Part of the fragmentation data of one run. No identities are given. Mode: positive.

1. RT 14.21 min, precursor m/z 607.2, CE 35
msms = [
    (284.6, 58),
    (285.2, 121),
    (308.4, 50),
    (309.1, 51),
    (322.8, 50),
    (324.9, 59),
    (342.9, 66),
    (427.3, 57),
    (437.1, 45),
    (445.3, 54),
    (454.4, 48),
    (456.8, 78),
    (460.2, 350),
    (474.8, 274),
    (478.1, 863),
    (514.1, 58),
    (532.1, 76),
    (589.1, 1000)
]

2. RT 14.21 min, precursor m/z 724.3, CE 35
msms = [
    (228.9, 85),
    (255.0, 411),
    (256.0, 107),
    (264.9, 123),
    (273.1, 100),
    (285.0, 1000),
    (322.8, 639),
    (323.9, 69),
    (325.0, 604),
    (342.8, 240),
    (418.8, 165),
    (457.0, 531),
    (474.8, 467),
    (572.2, 186),
    (589.1, 114),
    (606.4, 77),
    (607.1, 182),
    (705.2, 211)
]

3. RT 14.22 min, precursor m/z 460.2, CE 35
msms = [
    (175.0, 236),
    (246.2, 160),
    (272.9, 167),
    (275.2, 261),
    (278.2, 142),
    (280.0, 422),
    (297.1, 286),
    (298.0, 426),
    (325.1, 214),
    (328.2, 149),
    (331.0, 230),
    (342.8, 170),
    (362.1, 223),
    (374.3, 152),
    (415.1, 567),
    (425.2, 167),
    (442.1, 1000),
    (443.0, 242)
]

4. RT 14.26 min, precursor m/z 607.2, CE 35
msms = [
    (285.0, 272),
    (293.5, 68),
    (322.9, 131),
    (325.2, 130),
    (377.1, 127),
    (417.1, 61),
    (427.0, 107),
    (445.2, 184),
    (455.1, 64),
    (456.9, 84),
    (460.1, 344),
    (474.6, 526),
    (475.3, 127),
    (478.2, 1000),
    (585.8, 74),
    (588.7, 171),
    (589.3, 807),
    (590.4, 99)
]

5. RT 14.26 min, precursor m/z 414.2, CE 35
msms = [
    (117.9, 531),
    (234.2, 59),
    (252.1, 52),
    (275.2, 64),
    (279.0, 144),
    (293.0, 46),
    (324.0, 165),
    (329.2, 64),
    (330.1, 87),
    (377.1, 236),
    (378.1, 166),
    (395.2, 1000),
    (396.1, 747)
]

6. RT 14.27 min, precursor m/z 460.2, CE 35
msms = [
    (163.0, 160),
    (276.5, 117),
    (279.9, 699),
    (289.0, 279),
    (297.9, 1000),
    (309.2, 106),
    (314.0, 215),
    (324.9, 273),
    (327.3, 117),
    (343.0, 122),
    (387.2, 224),
    (393.7, 93),
    (395.6, 188),
    (413.2, 110),
    (415.4, 114),
    (437.6, 92),
    (442.1, 941),
    (443.2, 90)
]

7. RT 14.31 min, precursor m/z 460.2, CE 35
msms = [
    (271.1, 112),
    (273.0, 171),
    (279.9, 1000),
    (282.2, 235),
    (288.8, 414),
    (297.9, 815),
    (309.2, 160),
    (310.2, 182),
    (314.3, 130),
    (324.9, 408),
    (328.4, 127),
    (356.5, 169),
    (371.1, 151),
    (382.4, 108),
    (415.4, 248),
    (424.3, 167),
    (425.3, 113),
    (442.3, 905)
]

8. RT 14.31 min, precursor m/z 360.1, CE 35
msms = [
    (148.0, 88),
    (175.0, 126),
    (198.1, 220),
    (199.0, 173),
    (212.4, 80),
    (213.1, 104),
    (229.1, 74),
    (270.1, 407),
    (279.9, 140),
    (294.3, 88),
    (306.9, 89),
    (316.2, 114),
    (324.2, 261),
    (324.9, 906),
    (342.1, 1000),
    (342.9, 210),
    (350.7, 186),
    (351.6, 77)
]

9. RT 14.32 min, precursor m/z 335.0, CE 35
msms = [
    (130.1, 170),
    (146.9, 133),
    (170.0, 184),
    (172.1, 70),
    (173.1, 210),
    (188.0, 178),
    (201.0, 531),
    (203.0, 158),
    (206.1, 112),
    (219.1, 63),
    (245.1, 538),
    (274.1, 86),
    (275.2, 182),
    (291.1, 86),
    (298.3, 73),
    (299.2, 143),
    (316.2, 1000),
    (317.1, 667)
]

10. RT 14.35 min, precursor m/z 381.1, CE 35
msms = [
    (200.9, 233),
    (210.0, 74),
    (215.9, 78),
    (218.3, 83),
    (219.1, 221),
    (233.0, 165),
    (234.1, 203),
    (251.0, 1000),
    (252.1, 359),
    (254.0, 79),
    (259.0, 55),
    (290.4, 270),
    (291.1, 196),
    (301.1, 54),
    (334.4, 79),
    (345.3, 102),
    (362.0, 54),
    (363.2, 309)
]

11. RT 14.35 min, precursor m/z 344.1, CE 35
msms = [
    (225.2, 40),
    (269.1, 417),
    (326.1, 1000)
]

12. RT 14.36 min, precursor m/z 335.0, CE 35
msms = [
    (129.9, 260),
    (148.1, 84),
    (170.0, 146),
    (173.1, 337),
    (188.1, 152),
    (201.0, 356),
    (203.0, 320),
    (206.1, 161),
    (215.0, 171),
    (219.2, 88),
    (245.1, 749),
    (261.2, 116),
    (272.2, 87),
    (274.9, 340),
    (289.1, 120),
    (300.1, 84),
    (316.1, 756),
    (317.1, 1000)
]

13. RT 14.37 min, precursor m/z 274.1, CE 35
msms = [
    (129.9, 92),
    (226.0, 274),
    (238.1, 1000),
    (256.0, 992)
]

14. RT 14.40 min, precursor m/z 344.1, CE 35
msms = [
    (269.1, 407),
    (326.1, 1000)
]

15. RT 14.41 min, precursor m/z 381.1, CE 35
msms = [
    (178.9, 46),
    (200.9, 110),
    (209.9, 47),
    (215.0, 41),
    (218.9, 142),
    (233.0, 114),
    (234.0, 75),
    (251.0, 1000),
    (252.1, 175),
    (290.6, 100),
    (321.1, 47),
    (337.0, 44),
    (345.1, 65),
    (362.1, 92),
    (363.2, 126)
]

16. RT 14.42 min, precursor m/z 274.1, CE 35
msms = [
    (129.9, 72),
    (225.9, 285),
    (238.0, 915),
    (256.0, 1000)
]

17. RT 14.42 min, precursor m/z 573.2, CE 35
msms = [
    (233.0, 42),
    (336.0, 158),
    (360.0, 230),
    (378.1, 71),
    (411.1, 698),
    (426.2, 103),
    (435.1, 177),
    (444.2, 64),
    (453.1, 1000),
    (462.1, 161),
    (477.1, 50),
    (489.3, 207),
    (498.3, 74),
    (501.1, 282),
    (519.1, 138),
    (537.1, 804),
    (555.1, 82)
]

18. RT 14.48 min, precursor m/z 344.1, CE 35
msms = [
    (269.1, 412),
    (326.1, 1000)
]

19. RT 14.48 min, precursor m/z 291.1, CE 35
msms = [
    (175.0, 1000),
    (200.4, 47),
    (256.1, 43)
]

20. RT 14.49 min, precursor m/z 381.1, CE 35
msms = [
    (178.9, 44),
    (201.0, 103),
    (216.1, 45),
    (219.1, 109),
    (233.1, 185),
    (234.0, 114),
    (251.0, 1000),
    (252.0, 193),
    (290.4, 51),
    (291.0, 61),
    (362.1, 79),
    (363.2, 85)
]

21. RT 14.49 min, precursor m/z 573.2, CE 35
msms = [
    (233.1, 60),
    (336.1, 151),
    (360.0, 285),
    (378.2, 103),
    (411.2, 824),
    (426.1, 106),
    (435.3, 201),
    (444.2, 70),
    (453.2, 1000),
    (462.2, 178),
    (477.2, 71),
    (483.2, 59),
    (489.2, 235),
    (498.1, 88),
    (501.2, 298),
    (519.1, 178),
    (537.1, 971),
    (555.1, 135)
]

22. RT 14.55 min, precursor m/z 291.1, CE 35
msms = [
    (175.0, 1000),
    (200.3, 70),
    (273.2, 47)
]

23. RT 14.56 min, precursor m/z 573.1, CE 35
msms = [
    (233.0, 60),
    (336.1, 176),
    (360.1, 225),
    (378.1, 77),
    (393.1, 66),
    (411.2, 778),
    (414.2, 62),
    (426.1, 103),
    (435.2, 169),
    (453.2, 1000),
    (462.1, 175),
    (477.2, 60),
    (489.2, 212),
    (498.2, 90),
    (501.2, 267),
    (519.1, 246),
    (537.2, 978),
    (555.2, 106)
]

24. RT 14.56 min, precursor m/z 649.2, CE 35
msms = [
    (210.7, 334),
    (212.7, 222),
    (237.7, 812),
    (255.3, 176),
    (285.2, 172),
    (289.0, 469),
    (318.0, 172),
    (325.1, 783),
    (326.9, 149),
    (365.0, 708),
    (459.2, 198),
    (468.7, 1000),
    (487.1, 323),
    (516.8, 594),
    (571.3, 284),
    (603.0, 916),
    (630.8, 902),
    (631.5, 484)
]

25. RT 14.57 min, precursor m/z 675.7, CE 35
msms = [
    (363.4, 519),
    (419.3, 133),
    (423.1, 203),
    (466.3, 168),
    (495.3, 192),
    (498.3, 469),
    (513.2, 900),
    (514.9, 620),
    (541.3, 292),
    (542.3, 504),
    (552.9, 272),
    (608.8, 1000),
    (613.1, 132),
    (631.5, 120),
    (635.0, 667)
]

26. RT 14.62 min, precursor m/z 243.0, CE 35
msms = [
    (83.9, 108),
    (98.8, 109),
    (109.0, 141),
    (126.7, 121),
    (128.1, 121),
    (129.0, 170),
    (140.1, 143),
    (144.9, 132),
    (175.1, 116),
    (179.0, 105),
    (196.1, 337),
    (196.9, 1000),
    (201.9, 124),
    (214.2, 178),
    (215.1, 347),
    (222.1, 121),
    (224.3, 172),
    (225.2, 839)
]

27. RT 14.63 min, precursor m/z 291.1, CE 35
msms = [
    (175.0, 1000),
    (200.3, 80),
    (256.0, 46),
    (273.0, 44)
]

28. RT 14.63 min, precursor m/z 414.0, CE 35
msms = [
    (294.1, 80),
    (324.1, 817),
    (329.2, 64),
    (377.1, 248),
    (378.2, 124),
    (395.1, 1000),
    (396.1, 440)
]

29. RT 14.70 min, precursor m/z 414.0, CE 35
msms = [
    (294.0, 148),
    (324.1, 1000),
    (329.2, 75),
    (377.1, 217),
    (378.1, 86),
    (395.1, 830),
    (396.1, 447)
]

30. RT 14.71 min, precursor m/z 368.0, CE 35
msms = [
    (277.9, 204),
    (324.1, 1000)
]

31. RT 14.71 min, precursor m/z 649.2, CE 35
msms = [
    (208.7, 139),
    (255.2, 662),
    (307.1, 726),
    (323.0, 390),
    (325.0, 589),
    (326.7, 314),
    (343.0, 696),
    (355.2, 483),
    (364.8, 240),
    (389.4, 212),
    (425.2, 167),
    (457.4, 471),
    (487.5, 125),
    (513.2, 500),
    (533.4, 239),
    (630.8, 1000),
    (631.4, 559)
]

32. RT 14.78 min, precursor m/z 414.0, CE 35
msms = [
    (294.0, 154),
    (324.0, 1000),
    (377.0, 152),
    (378.0, 67),
    (395.1, 579),
    (396.1, 283)
]

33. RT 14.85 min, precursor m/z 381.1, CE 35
msms = [
    (115.9, 78),
    (162.0, 124),
    (179.1, 240),
    (200.9, 656),
    (218.3, 105),
    (219.0, 442),
    (233.1, 175),
    (251.1, 1000),
    (252.2, 160),
    (260.9, 88),
    (290.4, 795),
    (291.2, 170),
    (305.2, 153),
    (306.1, 182),
    (335.3, 100),
    (337.0, 173),
    (362.3, 182),
    (363.1, 416)
]

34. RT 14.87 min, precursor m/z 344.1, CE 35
msms = [
    (225.1, 48),
    (269.1, 413),
    (326.1, 1000)
]

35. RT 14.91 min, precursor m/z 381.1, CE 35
msms = [
    (161.9, 405),
    (179.0, 473),
    (201.0, 801),
    (219.0, 614),
    (233.1, 142),
    (234.1, 92),
    (251.1, 1000),
    (252.2, 96),
    (290.3, 258),
    (291.0, 112),
    (305.0, 328),
    (306.2, 132),
    (334.1, 97),
    (336.5, 109),
    (337.1, 316),
    (340.0, 92),
    (362.3, 142),
    (363.1, 447)
]

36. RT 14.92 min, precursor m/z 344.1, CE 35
msms = [
    (225.1, 48),
    (269.1, 387),
    (326.1, 1000)
]

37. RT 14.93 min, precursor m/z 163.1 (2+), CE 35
msms = [
    (84.8, 65),
    (88.9, 98),
    (90.9, 43),
    (96.9, 92),
    (107.0, 352),
    (114.9, 62),
    (116.9, 320),
    (126.8, 117),
    (131.0, 43),
    (134.9, 128),
    (144.9, 1000)
]

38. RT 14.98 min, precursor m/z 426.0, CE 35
msms = [
    (336.1, 106),
    (382.0, 1000)
]

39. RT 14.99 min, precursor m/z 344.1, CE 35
msms = [
    (269.1, 385),
    (326.1, 1000)
]

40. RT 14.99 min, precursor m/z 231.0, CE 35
msms = [
    (114.9, 84),
    (126.9, 94),
    (141.9, 389),
    (143.0, 474),
    (143.9, 172),
    (168.9, 133),
    (171.2, 117),
    (182.3, 89),
    (184.2, 238),
    (185.0, 588),
    (187.1, 136),
    (195.1, 218),
    (199.1, 109),
    (201.0, 72),
    (201.8, 74),
    (203.0, 182),
    (212.0, 359),
    (213.0, 1000)
]

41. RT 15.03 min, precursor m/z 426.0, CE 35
msms = [
    (335.9, 126),
    (382.0, 1000)
]

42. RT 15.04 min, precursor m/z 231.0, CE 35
msms = [
    (114.0, 81),
    (114.9, 112),
    (136.1, 68),
    (142.0, 238),
    (143.0, 705),
    (145.1, 140),
    (161.0, 114),
    (167.1, 71),
    (169.1, 79),
    (170.4, 296),
    (171.1, 74),
    (183.1, 180),
    (184.0, 162),
    (185.0, 654),
    (186.9, 135),
    (195.1, 104),
    (212.1, 129),
    (213.1, 1000)
]

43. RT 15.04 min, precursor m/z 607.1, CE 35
msms = [
    (427.1, 1000)
]

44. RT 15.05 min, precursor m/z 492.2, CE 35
msms = [
    (150.0, 1000),
    (313.1, 73),
    (325.0, 45),
    (447.3, 71),
    (457.5, 42)
]

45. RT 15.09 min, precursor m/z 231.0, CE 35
msms = [
    (114.9, 145),
    (124.0, 134),
    (127.1, 149),
    (142.0, 378),
    (142.9, 509),
    (143.9, 339),
    (151.0, 122),
    (168.9, 197),
    (173.0, 131),
    (184.8, 810),
    (187.0, 189),
    (189.0, 144),
    (194.3, 219),
    (198.8, 120),
    (203.2, 232),
    (212.2, 850),
    (213.0, 1000),
    (214.8, 134)
]

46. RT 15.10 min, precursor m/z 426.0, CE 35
msms = [
    (335.9, 102),
    (382.0, 1000)
]

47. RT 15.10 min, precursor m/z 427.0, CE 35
msms = [
    (306.5, 55),
    (307.1, 576),
    (319.0, 822),
    (331.0, 48),
    (336.9, 1000),
    (366.9, 507),
    (382.0, 235),
    (383.1, 241),
    (390.9, 115),
    (409.0, 741)
]

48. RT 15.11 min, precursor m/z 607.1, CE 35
msms = [
    (427.1, 1000)
]

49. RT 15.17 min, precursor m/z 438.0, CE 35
msms = [
    (394.1, 1000)
]

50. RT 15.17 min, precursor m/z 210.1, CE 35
msms = [
    (174.9, 64),
    (192.8, 1000)
]

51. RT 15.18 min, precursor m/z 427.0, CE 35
msms = [
    (306.9, 679),
    (319.0, 812),
    (336.8, 1000),
    (366.9, 574),
    (382.0, 261),
    (383.0, 184),
    (391.0, 108),
    (409.0, 706)
]

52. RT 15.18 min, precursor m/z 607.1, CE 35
msms = [
    (427.0, 1000)
]

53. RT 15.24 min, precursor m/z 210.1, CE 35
msms = [
    (175.0, 67),
    (192.8, 1000)
]

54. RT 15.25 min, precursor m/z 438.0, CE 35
msms = [
    (394.0, 1000)
]

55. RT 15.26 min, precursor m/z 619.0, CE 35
msms = [
    (408.9, 51),
    (427.1, 1000),
    (439.1, 232),
    (600.8, 86)
]

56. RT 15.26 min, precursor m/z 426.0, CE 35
msms = [
    (306.9, 712),
    (319.0, 817),
    (336.9, 1000),
    (367.0, 567),
    (382.0, 281),
    (383.1, 163),
    (391.1, 121),
    (409.0, 799)
]

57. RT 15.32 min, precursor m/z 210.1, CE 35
msms = [
    (174.9, 58),
    (192.9, 1000)
]

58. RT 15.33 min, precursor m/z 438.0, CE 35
msms = [
    (394.0, 1000)
]

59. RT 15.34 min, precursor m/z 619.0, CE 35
msms = [
    (337.0, 45),
    (427.1, 1000),
    (439.1, 266),
    (600.6, 79)
]

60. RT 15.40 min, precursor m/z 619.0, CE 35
msms = [
    (409.1, 49),
    (427.0, 1000),
    (439.0, 210),
    (600.6, 84)
]

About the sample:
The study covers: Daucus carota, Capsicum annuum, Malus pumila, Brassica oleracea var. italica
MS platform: LTQ-FT (Thermo Fisher Scientific)
Sample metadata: tissue: flesh of fruit; isolate: KDRI2022_SE62_KP007; organism: Vitis sp.
Study: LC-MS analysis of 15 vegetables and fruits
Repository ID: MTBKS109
